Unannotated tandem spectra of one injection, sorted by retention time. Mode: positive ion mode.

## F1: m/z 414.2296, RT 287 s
MZ=84.0501|INT=4
MZ=110.0429|INT=12
MZ=119.0589|INT=8
MZ=129.0778|INT=6
MZ=133.0398|INT=12
MZ=136.0526|INT=5
MZ=142.0626|INT=4
MZ=155.0558|INT=8
MZ=182.9293|INT=5
MZ=183.1287|INT=5
MZ=293.1648|INT=5
MZ=311.1762|INT=24
MZ=329.1834|INT=18
MZ=330.1961|INT=8
MZ=396.2206|INT=37
MZ=397.2206|INT=14
MZ=398.2282|INT=6
MZ=414.2291|INT=100

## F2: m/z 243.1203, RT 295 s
MZ=70.0308|INT=4
MZ=98.9463|INT=100
MZ=103.0260|INT=4
MZ=116.9587|INT=30
MZ=120.0543|INT=15
MZ=124.0588|INT=6
MZ=134.9710|INT=16
MZ=139.9773|INT=3
MZ=144.0666|INT=3
MZ=152.9848|INT=6
MZ=154.0505|INT=10
MZ=172.0882|INT=4
MZ=199.1064|INT=5

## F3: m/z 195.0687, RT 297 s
MZ=69.0112|INT=3
MZ=70.0314|INT=3
MZ=83.0287|INT=7
MZ=98.0302|INT=3
MZ=109.0114|INT=5
MZ=110.0433|INT=23
MZ=123.0164|INT=16
MZ=124.0863|INT=2
MZ=138.0419|INT=100
MZ=139.0443|INT=4
MZ=154.0504|INT=5
MZ=195.0679|INT=25

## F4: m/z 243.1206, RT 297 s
MZ=98.9460|INT=100
MZ=102.9410|INT=4
MZ=103.0252|INT=3
MZ=110.0427|INT=5
MZ=116.9591|INT=36
MZ=120.0550|INT=20
MZ=124.0607|INT=8
MZ=134.9707|INT=16
MZ=152.9843|INT=9
MZ=154.0496|INT=15
MZ=198.0962|INT=4
MZ=243.1205|INT=4

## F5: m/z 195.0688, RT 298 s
MZ=70.0317|INT=3
MZ=83.0289|INT=11
MZ=98.0306|INT=2
MZ=109.0117|INT=6
MZ=110.0434|INT=29
MZ=123.0167|INT=15
MZ=138.0417|INT=100
MZ=139.0443|INT=4
MZ=154.0515|INT=4
MZ=195.0682|INT=24

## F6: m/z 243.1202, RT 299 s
MZ=98.0293|INT=4
MZ=98.9462|INT=100
MZ=103.0256|INT=4
MZ=116.9594|INT=34
MZ=120.0542|INT=9
MZ=134.9723|INT=13
MZ=136.0525|INT=3
MZ=139.9772|INT=4
MZ=152.9827|INT=5
MZ=154.0513|INT=20

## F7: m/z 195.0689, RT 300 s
MZ=83.0283|INT=8
MZ=98.0303|INT=4
MZ=109.0119|INT=4
MZ=110.0438|INT=26
MZ=123.0163|INT=19
MZ=138.0417|INT=100
MZ=139.0442|INT=3
MZ=154.0520|INT=3
MZ=195.0687|INT=27

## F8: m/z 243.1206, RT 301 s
MZ=98.0297|INT=5
MZ=98.9464|INT=100
MZ=110.0439|INT=4
MZ=114.9275|INT=4
MZ=116.9589|INT=40
MZ=120.0547|INT=13
MZ=124.0611|INT=5
MZ=134.9719|INT=9
MZ=152.9881|INT=5
MZ=154.0502|INT=13
MZ=157.9877|INT=4

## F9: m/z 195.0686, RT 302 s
MZ=69.0114|INT=3
MZ=70.0317|INT=2
MZ=83.0289|INT=9
MZ=98.0304|INT=3
MZ=109.0123|INT=4
MZ=110.0434|INT=30
MZ=123.0170|INT=16
MZ=124.0871|INT=2
MZ=138.0419|INT=100
MZ=139.0440|INT=4
MZ=154.0512|INT=3
MZ=195.0683|INT=27

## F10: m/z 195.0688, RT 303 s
MZ=69.0113|INT=2
MZ=83.0289|INT=11
MZ=98.0307|INT=2
MZ=109.0123|INT=5
MZ=110.0435|INT=28
MZ=123.0162|INT=16
MZ=124.0849|INT=2
MZ=138.0418|INT=100
MZ=139.0437|INT=4
MZ=154.0505|INT=3
MZ=195.0685|INT=23

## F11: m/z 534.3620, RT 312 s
MZ=84.0132|INT=11
MZ=109.0014|INT=7
MZ=120.0566|INT=5
MZ=126.0289|INT=95
MZ=127.0318|INT=6
MZ=129.0767|INT=8
MZ=136.0518|INT=5
MZ=138.0301|INT=100
MZ=139.0337|INT=8
MZ=144.0402|INT=36
MZ=168.0457|INT=17
MZ=186.0580|INT=22
MZ=187.0581|INT=6
MZ=195.0694|INT=10
MZ=204.0688|INT=64
MZ=304.9550|INT=6
MZ=315.1738|INT=6
MZ=363.1684|INT=7

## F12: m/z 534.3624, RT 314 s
MZ=84.0135|INT=15
MZ=110.0462|INT=5
MZ=126.0290|INT=100
MZ=127.0317|INT=7
MZ=138.0307|INT=88
MZ=139.0349|INT=9
MZ=144.0408|INT=22
MZ=168.0430|INT=22
MZ=169.0486|INT=6
MZ=186.0574|INT=29
MZ=195.0666|INT=11
MZ=204.0675|INT=47
MZ=205.0700|INT=6
MZ=222.9485|INT=8
MZ=300.9151|INT=6
MZ=313.2616|INT=5
MZ=359.2007|INT=7
MZ=478.2483|INT=5

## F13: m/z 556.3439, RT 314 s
MZ=84.0501|INT=2
MZ=110.0449|INT=2
MZ=120.0527|INT=4
MZ=128.9297|INT=4
MZ=129.0769|INT=3
MZ=195.0700|INT=11
MZ=226.0518|INT=7
MZ=556.3433|INT=100

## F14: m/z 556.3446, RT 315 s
MZ=130.0452|INT=5
MZ=195.0692|INT=11
MZ=277.2009|INT=5
MZ=556.3433|INT=100

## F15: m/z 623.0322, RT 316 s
MZ=125.9657|INT=5
MZ=269.9227|INT=5
MZ=287.9345|INT=6
MZ=289.9316|INT=8
MZ=331.9445|INT=15
MZ=333.9401|INT=6
MZ=351.9511|INT=10
MZ=393.9633|INT=25
MZ=413.9702|INT=18
MZ=415.9670|INT=15
MZ=455.9826|INT=22
MZ=457.9779|INT=6
MZ=475.9895|INT=27
MZ=477.9855|INT=40
MZ=540.0035|INT=100
MZ=541.0058|INT=9
MZ=558.0150|INT=36
MZ=623.0323|INT=76

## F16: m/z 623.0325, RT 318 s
MZ=269.9241|INT=5
MZ=287.9365|INT=6
MZ=289.9311|INT=10
MZ=290.9155|INT=5
MZ=291.9265|INT=6
MZ=331.9443|INT=16
MZ=351.9519|INT=11
MZ=393.9638|INT=27
MZ=413.9710|INT=17
MZ=415.9672|INT=15
MZ=455.9829|INT=22
MZ=457.9791|INT=7
MZ=475.9893|INT=26
MZ=477.9857|INT=41
MZ=540.0042|INT=100
MZ=541.0075|INT=10
MZ=558.0151|INT=31
MZ=623.0314|INT=69

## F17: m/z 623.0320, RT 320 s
MZ=125.9657|INT=5
MZ=289.9309|INT=10
MZ=311.9367|INT=6
MZ=331.9444|INT=16
MZ=351.9513|INT=10
MZ=373.9549|INT=6
MZ=393.9642|INT=28
MZ=395.9605|INT=5
MZ=413.9691|INT=17
MZ=415.9666|INT=14
MZ=455.9837|INT=21
MZ=457.9780|INT=6
MZ=475.9891|INT=25
MZ=477.9855|INT=40
MZ=540.0041|INT=100
MZ=541.0057|INT=9
MZ=558.0159|INT=34
MZ=623.0317|INT=75

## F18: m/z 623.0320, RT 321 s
MZ=269.9239|INT=5
MZ=287.9353|INT=5
MZ=289.9307|INT=10
MZ=331.9426|INT=15
MZ=351.9515|INT=11
MZ=353.9469|INT=5
MZ=373.9554|INT=5
MZ=393.9640|INT=26
MZ=413.9708|INT=15
MZ=415.9662|INT=14
MZ=455.9831|INT=22
MZ=457.9784|INT=8
MZ=475.9902|INT=27
MZ=477.9852|INT=38
MZ=540.0035|INT=100
MZ=541.0079|INT=9
MZ=558.0140|INT=29
MZ=623.0313|INT=76

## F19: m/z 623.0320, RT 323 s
MZ=287.9344|INT=6
MZ=289.9315|INT=10
MZ=290.9161|INT=6
MZ=291.9264|INT=6
MZ=331.9446|INT=14
MZ=351.9520|INT=10
MZ=373.9555|INT=6
MZ=393.9635|INT=26
MZ=413.9715|INT=18
MZ=415.9673|INT=15
MZ=455.9828|INT=19
MZ=457.9782|INT=7
MZ=475.9899|INT=24
MZ=477.9853|INT=39
MZ=540.0037|INT=100
MZ=541.0049|INT=9
MZ=558.0149|INT=29
MZ=623.0322|INT=71

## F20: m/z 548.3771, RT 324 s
MZ=84.0118|INT=16
MZ=96.0155|INT=6
MZ=98.0294|INT=8
MZ=115.0620|INT=7
MZ=123.0910|INT=6
MZ=126.0288|INT=77
MZ=127.0301|INT=8
MZ=129.0747|INT=7
MZ=138.0303|INT=100
MZ=144.0408|INT=24
MZ=168.0431|INT=13
MZ=169.0457|INT=8
MZ=186.0568|INT=21
MZ=204.0670|INT=46
MZ=205.0747|INT=6
MZ=229.1392|INT=8
MZ=303.1775|INT=40
MZ=304.1792|INT=7

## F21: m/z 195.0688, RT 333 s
MZ=70.0317|INT=3
MZ=83.0292|INT=6
MZ=98.0305|INT=3
MZ=109.0109|INT=3
MZ=110.0432|INT=26
MZ=123.0163|INT=17
MZ=138.0416|INT=100
MZ=139.0462|INT=4
MZ=154.0509|INT=6
MZ=195.0683|INT=27

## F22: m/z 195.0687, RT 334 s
MZ=83.0296|INT=7
MZ=98.0318|INT=3
MZ=109.0124|INT=4
MZ=110.0436|INT=29
MZ=123.0171|INT=15
MZ=138.0418|INT=100
MZ=139.0421|INT=4
MZ=154.0505|INT=4
MZ=195.0685|INT=28

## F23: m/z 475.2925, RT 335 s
MZ=104.9645|INT=8
MZ=186.9778|INT=3
MZ=251.0314|INT=100
MZ=252.0354|INT=22
MZ=253.0430|INT=3
MZ=307.0985|INT=67
MZ=308.1021|INT=23
MZ=343.2116|INT=3
MZ=363.1626|INT=44
MZ=364.1679|INT=12
MZ=420.2484|INT=3
MZ=473.3441|INT=5

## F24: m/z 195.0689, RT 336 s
MZ=70.0316|INT=5
MZ=83.0286|INT=8
MZ=98.0311|INT=4
MZ=109.0118|INT=4
MZ=110.0437|INT=35
MZ=123.0168|INT=21
MZ=138.0417|INT=100
MZ=139.0446|INT=4
MZ=154.0503|INT=2
MZ=195.0690|INT=17

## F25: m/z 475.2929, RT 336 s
MZ=104.9627|INT=4
MZ=147.0956|INT=3
MZ=174.9977|INT=2
MZ=251.0317|INT=100
MZ=252.0361|INT=17
MZ=307.0985|INT=64
MZ=308.1037|INT=13
MZ=309.1071|INT=3
MZ=317.1910|INT=3
MZ=325.1061|INT=2
MZ=363.1631|INT=42
MZ=364.1658|INT=14
MZ=365.1714|INT=2
MZ=420.2298|INT=3
MZ=473.3382|INT=6

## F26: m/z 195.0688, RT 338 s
MZ=69.0107|INT=3
MZ=70.0308|INT=3
MZ=83.0285|INT=6
MZ=98.0318|INT=3
MZ=109.0120|INT=6
MZ=110.0432|INT=25
MZ=123.0165|INT=17
MZ=138.0418|INT=100
MZ=139.0455|INT=3
MZ=154.0503|INT=5
MZ=195.0681|INT=27

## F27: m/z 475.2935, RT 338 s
MZ=147.0928|INT=3
MZ=251.0325|INT=100
MZ=252.0360|INT=14
MZ=307.0982|INT=79
MZ=308.1017|INT=21
MZ=317.1978|INT=4
MZ=363.1627|INT=66
MZ=364.1682|INT=16
MZ=365.1748|INT=2
MZ=419.2281|INT=3

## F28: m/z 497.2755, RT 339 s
MZ=317.1974|INT=4
MZ=385.1491|INT=7
MZ=441.2110|INT=37
MZ=442.2125|INT=11
MZ=497.2769|INT=100

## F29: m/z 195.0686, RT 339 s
MZ=69.0108|INT=3
MZ=83.0287|INT=10
MZ=98.0308|INT=4
MZ=109.0120|INT=6
MZ=110.0435|INT=35
MZ=123.0165|INT=18
MZ=124.0856|INT=3
MZ=138.0416|INT=100
MZ=139.0448|INT=3
MZ=154.0514|INT=2
MZ=195.0689|INT=26

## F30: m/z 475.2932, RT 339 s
MZ=147.0931|INT=2
MZ=251.0320|INT=100
MZ=252.0357|INT=14
MZ=253.0385|INT=2
MZ=269.0453|INT=3
MZ=307.0977|INT=76
MZ=308.1021|INT=16
MZ=363.1635|INT=53
MZ=364.1660|INT=15
MZ=419.2310|INT=2

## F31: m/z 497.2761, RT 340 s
MZ=104.9639|INT=2
MZ=195.0676|INT=2
MZ=309.1107|INT=3
MZ=317.1929|INT=3
MZ=385.1477|INT=6
MZ=441.2107|INT=39
MZ=442.2155|INT=15
MZ=497.2751|INT=100

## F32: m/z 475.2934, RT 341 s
MZ=147.0950|INT=2
MZ=251.0318|INT=100
MZ=252.0356|INT=14
MZ=269.0467|INT=4
MZ=307.0982|INT=68
MZ=308.1024|INT=19
MZ=363.1632|INT=45
MZ=364.1678|INT=16
MZ=365.1682|INT=2

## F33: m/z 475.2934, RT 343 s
MZ=104.9656|INT=5
MZ=128.9308|INT=3
MZ=186.9766|INT=5
MZ=251.0325|INT=100
MZ=252.0358|INT=21
MZ=253.0375|INT=3
MZ=307.0985|INT=79
MZ=308.0998|INT=14
MZ=309.1021|INT=3
MZ=317.1957|INT=2
MZ=363.1624|INT=49
MZ=364.1659|INT=10
MZ=473.3402|INT=3

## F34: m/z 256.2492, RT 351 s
MZ=90.9478|INT=5
MZ=102.0626|INT=18
MZ=104.9611|INT=5
MZ=116.0824|INT=8
MZ=256.2484|INT=100

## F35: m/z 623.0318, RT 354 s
MZ=269.9250|INT=6
MZ=287.9360|INT=5
MZ=289.9316|INT=6
MZ=290.9168|INT=5
MZ=331.9443|INT=12
MZ=351.9496|INT=9
MZ=353.9470|INT=6
MZ=393.9638|INT=23
MZ=413.9705|INT=17
MZ=415.9656|INT=14
MZ=455.9825|INT=21
MZ=457.9786|INT=6
MZ=475.9897|INT=23
MZ=477.9844|INT=37
MZ=540.0030|INT=100
MZ=541.0056|INT=9
MZ=558.0140|INT=35
MZ=623.0313|INT=75

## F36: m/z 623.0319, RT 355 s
MZ=269.9228|INT=6
MZ=289.9307|INT=10
MZ=331.9433|INT=12
MZ=333.9399|INT=7
MZ=351.9516|INT=9
MZ=373.9555|INT=5
MZ=393.9635|INT=27
MZ=395.9592|INT=6
MZ=413.9708|INT=15
MZ=415.9660|INT=17
MZ=455.9816|INT=23
MZ=457.9795|INT=10
MZ=475.9894|INT=26
MZ=477.9859|INT=38
MZ=540.0032|INT=100
MZ=541.0051|INT=9
MZ=558.0154|INT=36
MZ=623.0309|INT=78

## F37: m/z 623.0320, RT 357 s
MZ=289.9318|INT=8
MZ=290.9160|INT=5
MZ=329.9495|INT=6
MZ=331.9439|INT=15
MZ=351.9510|INT=9
MZ=353.9470|INT=6
MZ=373.9551|INT=5
MZ=393.9644|INT=22
MZ=413.9694|INT=16
MZ=415.9668|INT=13
MZ=455.9821|INT=17
MZ=457.9782|INT=7
MZ=475.9894|INT=24
MZ=477.9854|INT=40
MZ=540.0049|INT=100
MZ=541.0060|INT=11
MZ=558.0140|INT=33
MZ=623.0313|INT=74

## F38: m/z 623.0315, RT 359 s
MZ=125.9650|INT=5
MZ=289.9300|INT=6
MZ=290.9156|INT=5
MZ=329.9491|INT=6
MZ=331.9436|INT=12
MZ=351.9522|INT=10
MZ=353.9453|INT=7
MZ=393.9637|INT=27
MZ=413.9716|INT=14
MZ=415.9678|INT=12
MZ=455.9833|INT=19
MZ=457.9784|INT=5
MZ=475.9899|INT=24
MZ=477.9852|INT=35
MZ=540.0040|INT=100
MZ=541.0071|INT=11
MZ=558.0145|INT=33
MZ=623.0319|INT=78

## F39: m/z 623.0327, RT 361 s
MZ=269.9256|INT=5
MZ=289.9304|INT=8
MZ=290.9147|INT=6
MZ=329.9476|INT=5
MZ=331.9461|INT=12
MZ=351.9502|INT=11
MZ=393.9630|INT=25
MZ=413.9716|INT=14
MZ=415.9664|INT=14
MZ=455.9827|INT=21
MZ=457.9780|INT=9
MZ=475.9905|INT=28
MZ=477.9859|INT=39
MZ=540.0043|INT=100
MZ=541.0046|INT=11
MZ=558.0132|INT=36
MZ=559.0193|INT=5
MZ=623.0314|INT=79

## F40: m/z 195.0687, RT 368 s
MZ=69.0099|INT=2
MZ=81.0137|INT=3
MZ=83.0289|INT=14
MZ=97.0093|INT=3
MZ=98.0305|INT=8
MZ=109.0114|INT=7
MZ=110.0437|INT=33
MZ=111.0281|INT=2
MZ=123.0161|INT=17
MZ=138.0414|INT=100
MZ=139.0458|INT=5
MZ=154.0500|INT=4
MZ=195.0684|INT=28

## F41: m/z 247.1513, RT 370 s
MZ=103.0256|INT=6
MZ=107.0321|INT=13
MZ=120.0548|INT=11
MZ=121.0584|INT=5
MZ=124.0611|INT=100
MZ=125.0654|INT=7
MZ=148.0637|INT=25
MZ=149.0708|INT=5
MZ=165.0919|INT=6

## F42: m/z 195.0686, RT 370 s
MZ=70.0310|INT=4
MZ=72.0518|INT=2
MZ=83.0297|INT=8
MZ=98.0317|INT=3
MZ=109.0116|INT=9
MZ=110.0430|INT=21
MZ=111.0273|INT=3
MZ=123.0166|INT=22
MZ=138.0418|INT=100
MZ=139.0444|INT=5
MZ=154.0511|INT=5
MZ=195.0691|INT=25

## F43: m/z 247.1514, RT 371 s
MZ=83.0280|INT=5
MZ=110.0416|INT=5
MZ=120.0523|INT=12
MZ=124.0603|INT=100
MZ=148.0629|INT=41
MZ=154.0512|INT=9
MZ=165.0939|INT=7

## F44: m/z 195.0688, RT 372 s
MZ=69.0114|INT=4
MZ=70.0320|INT=5
MZ=81.0125|INT=2
MZ=83.0287|INT=8
MZ=98.0292|INT=7
MZ=109.0122|INT=6
MZ=110.0433|INT=27
MZ=123.0166|INT=17
MZ=124.0869|INT=3
MZ=138.0417|INT=100
MZ=139.0444|INT=4
MZ=154.0512|INT=2
MZ=195.0687|INT=24

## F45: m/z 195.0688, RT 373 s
MZ=69.0107|INT=5
MZ=70.0315|INT=3
MZ=83.0285|INT=4
MZ=109.0109|INT=5
MZ=110.0439|INT=23
MZ=123.0169|INT=18
MZ=124.0879|INT=2
MZ=138.0424|INT=100
MZ=139.0415|INT=3
MZ=154.0520|INT=6
MZ=195.0682|INT=24

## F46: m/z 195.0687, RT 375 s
MZ=69.0107|INT=2
MZ=83.0294|INT=10
MZ=98.0301|INT=3
MZ=109.0126|INT=4
MZ=110.0436|INT=21
MZ=123.0155|INT=14
MZ=138.0418|INT=100
MZ=139.0469|INT=3
MZ=154.0489|INT=3
MZ=195.0682|INT=26

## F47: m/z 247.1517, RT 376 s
MZ=83.0290|INT=11
MZ=98.0303|INT=5
MZ=107.0319|INT=7
MZ=120.0547|INT=15
MZ=124.0601|INT=100
MZ=125.0631|INT=9
MZ=148.0643|INT=19
MZ=165.0897|INT=6

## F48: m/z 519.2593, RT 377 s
MZ=90.9462|INT=4
MZ=104.9652|INT=5
MZ=123.0915|INT=12
MZ=128.9276|INT=4
MZ=184.8669|INT=6
MZ=197.0588|INT=3
MZ=254.9676|INT=4
MZ=444.3752|INT=10
MZ=517.4684|INT=6
MZ=519.2579|INT=100

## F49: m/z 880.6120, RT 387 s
MZ=108.0570|INT=6
MZ=117.0666|INT=8
MZ=240.9493|INT=5
MZ=409.2596|INT=8
MZ=496.8235|INT=6
MZ=861.2731|INT=5
MZ=867.0972|INT=5
MZ=880.6111|INT=100

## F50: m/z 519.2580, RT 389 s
MZ=90.9488|INT=4
MZ=104.9644|INT=6
MZ=123.0912|INT=7
MZ=172.9590|INT=6
MZ=176.0427|INT=4
MZ=182.0965|INT=3
MZ=184.8705|INT=19
MZ=266.8739|INT=4
MZ=444.3774|INT=9
MZ=446.3945|INT=7
MZ=517.4692|INT=8
MZ=519.2574|INT=100

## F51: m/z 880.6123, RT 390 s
MZ=214.9483|INT=4
MZ=291.0638|INT=4
MZ=447.2915|INT=4
MZ=505.3358|INT=4
MZ=552.5019|INT=4
MZ=554.3638|INT=5
MZ=826.3144|INT=4
MZ=840.5869|INT=4
MZ=860.9335|INT=7
MZ=880.6124|INT=100

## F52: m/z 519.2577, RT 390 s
MZ=104.9646|INT=5
MZ=123.0906|INT=5
MZ=172.9593|INT=5
MZ=176.0454|INT=4
MZ=184.8685|INT=11
MZ=444.3798|INT=7
MZ=517.4691|INT=8
MZ=519.2592|INT=100

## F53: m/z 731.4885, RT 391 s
MZ=128.9294|INT=4
MZ=137.1113|INT=4
MZ=162.0546|INT=7
MZ=172.9556|INT=4
MZ=184.8716|INT=5
MZ=194.9849|INT=100
MZ=214.9497|INT=11
MZ=228.9659|INT=5
MZ=268.9836|INT=4
MZ=378.9693|INT=4
MZ=519.2503|INT=10
MZ=537.4833|INT=8
MZ=538.4844|INT=6
MZ=687.4393|INT=7
MZ=728.5189|INT=8
MZ=729.4583|INT=4

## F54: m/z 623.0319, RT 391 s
MZ=125.9655|INT=7
MZ=269.9235|INT=5
MZ=287.9342|INT=7
MZ=289.9308|INT=7
MZ=331.9447|INT=16
MZ=351.9507|INT=10
MZ=353.9455|INT=7
MZ=393.9634|INT=24
MZ=413.9694|INT=14
MZ=415.9661|INT=13
MZ=455.9842|INT=20
MZ=457.9801|INT=6
MZ=475.9889|INT=27
MZ=477.9843|INT=32
MZ=540.0034|INT=100
MZ=541.0073|INT=8
MZ=558.0153|INT=35
MZ=623.0314|INT=67

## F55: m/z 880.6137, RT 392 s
MZ=267.1044|INT=4
MZ=409.2509|INT=5
MZ=438.2771|INT=5
MZ=467.3153|INT=5
MZ=554.3621|INT=6
MZ=583.3934|INT=6
MZ=612.4088|INT=6
MZ=738.5025|INT=6
MZ=860.9220|INT=5
MZ=861.2540|INT=4
MZ=876.5804|INT=4
MZ=880.6130|INT=100

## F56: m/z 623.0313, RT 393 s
MZ=269.9224|INT=6
MZ=287.9352|INT=7
MZ=289.9310|INT=8
MZ=331.9454|INT=13
MZ=333.9402|INT=5
MZ=351.9516|INT=11
MZ=373.9552|INT=5
MZ=393.9615|INT=23
MZ=413.9712|INT=14
MZ=415.9640|INT=15
MZ=455.9825|INT=19
MZ=457.9782|INT=8
MZ=475.9893|INT=18
MZ=477.9853|INT=39
MZ=540.0039|INT=100
MZ=541.0062|INT=10
MZ=558.0137|INT=36
MZ=623.0314|INT=70

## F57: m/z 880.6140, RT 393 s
MZ=119.0586|INT=29
MZ=324.9365|INT=4
MZ=377.0387|INT=5
MZ=409.2639|INT=6
MZ=495.1302|INT=7
MZ=554.3575|INT=7
MZ=649.2146|INT=14
MZ=650.2170|INT=7
MZ=689.2435|INT=24
MZ=690.2473|INT=6
MZ=729.2814|INT=13
MZ=767.2928|INT=42
MZ=768.2953|INT=21
MZ=807.3274|INT=31
MZ=808.3270|INT=14
MZ=861.5961|INT=7
MZ=878.0848|INT=5
MZ=880.6132|INT=100

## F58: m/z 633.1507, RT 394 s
MZ=184.8694|INT=13
MZ=214.9492|INT=9
MZ=225.0281|INT=7
MZ=254.9727|INT=5
MZ=284.9993|INT=8
MZ=301.0493|INT=6
MZ=329.2338|INT=47
MZ=330.2393|INT=7
MZ=631.4695|INT=10
MZ=633.1489|INT=100

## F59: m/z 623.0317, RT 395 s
MZ=269.9233|INT=6
MZ=287.9356|INT=5
MZ=289.9315|INT=8
MZ=331.9422|INT=15
MZ=351.9504|INT=13
MZ=353.9440|INT=7
MZ=373.9630|INT=5
MZ=393.9641|INT=26
MZ=413.9695|INT=15
MZ=415.9668|INT=15
MZ=455.9834|INT=22
MZ=457.9769|INT=6
MZ=475.9899|INT=22
MZ=477.9855|INT=35
MZ=540.0035|INT=100
MZ=541.0051|INT=8
MZ=558.0141|INT=32
MZ=623.0312|INT=63

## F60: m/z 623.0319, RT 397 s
MZ=269.9227|INT=7
MZ=287.9346|INT=7
MZ=289.9313|INT=9
MZ=331.9426|INT=14
MZ=351.9506|INT=9
MZ=353.9464|INT=7
MZ=393.9647|INT=26
MZ=413.9706|INT=17
MZ=415.9664|INT=17
MZ=455.9819|INT=21
MZ=475.9880|INT=28
MZ=477.9860|INT=48
MZ=540.0038|INT=100
MZ=541.0064|INT=9
MZ=558.0145|INT=35
MZ=620.4113|INT=10
MZ=620.9124|INT=9
MZ=623.0314|INT=73

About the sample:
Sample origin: Paenibacillus
Acquired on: impact HD
Study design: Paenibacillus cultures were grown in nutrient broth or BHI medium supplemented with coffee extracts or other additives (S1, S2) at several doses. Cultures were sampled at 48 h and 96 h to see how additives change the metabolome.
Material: bacterial culture extract
Medium: Nutrient Broth
Time: 48 h
Project: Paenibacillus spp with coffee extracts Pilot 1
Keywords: Paenibacillus, Coffee
